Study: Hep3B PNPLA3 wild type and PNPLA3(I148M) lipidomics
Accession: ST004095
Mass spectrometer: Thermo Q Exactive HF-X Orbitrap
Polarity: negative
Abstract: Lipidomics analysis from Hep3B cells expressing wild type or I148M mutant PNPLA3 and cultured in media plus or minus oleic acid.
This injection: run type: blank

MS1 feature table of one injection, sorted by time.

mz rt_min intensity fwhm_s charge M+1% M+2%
657.4754 11.62 2.3e4 35 - - -
488.8932 11.62 2.0e4 8 - - -
839.6193 11.64 3.6e4 57 - - -
482.8771 11.67 3.0e4 6 - - -
744.5952 11.68 2.4e4 11 - - -
583.4560 11.70 2.2e4 42 - - -
829.1134 11.71 4.2e4 86 1 51 -
825.6331 11.71 2.7e4 15 - - -
272.8609 11.71 2.3e4 14 - - -
721.1304 11.73 3.1e4 51 - - -
811.5335 11.74 3.1e4 15 - - -
763.1264 11.74 2.2e4 49 - - -
1229.2065 11.78 5.3e4 18 - - -
367.9066 11.78 2.0e4 43 - - -
783.1227 11.79 4.0e4 42 - - -
1200.1228 11.79 3.6e4 6 - - -
764.6078 11.79 2.7e4 46 - - -
531.4630 11.79 2.3e4 24 - - -
810.5297 11.81 5.4e4 18 - - -
266.8623 11.81 2.0e4 11 - - -
214.2059 11.84 5.6e4 9 - - -
827.1157 11.84 4.1e4 58 - - -
535.5097 11.84 2.5e4 11 - - -
242.1761 11.85 2.7e4 53 - - -
692.8558 11.85 2.6e4 28 - - -
1003.1715 11.85 2.5e4 13 1 85 -
716.6172 11.85 2.3e4 15 - - -
210.9688 11.87 3.6e4 99 - - -
1176.1805 11.87 3.1e4 11 - - -
624.8692 11.87 2.9e4 10 - - -
565.5563 11.87 2.5e4 12 - - -
1002.1740 11.87 2.2e4 12 - - -
481.4270 11.87 2.1e4 60 - - -
875.1460 11.88 7.1e4 15 - - -
508.8763 11.88 3.8e4 18 - - -
713.1385 11.88 3.6e4 27 - - -
1030.1920 11.88 2.6e4 5 - - -
242.4977 11.88 2.6e4 36 - - -
302.8298 11.88 2.5e4 15 - - -
876.1467 11.90 7.3e4 10 - - -
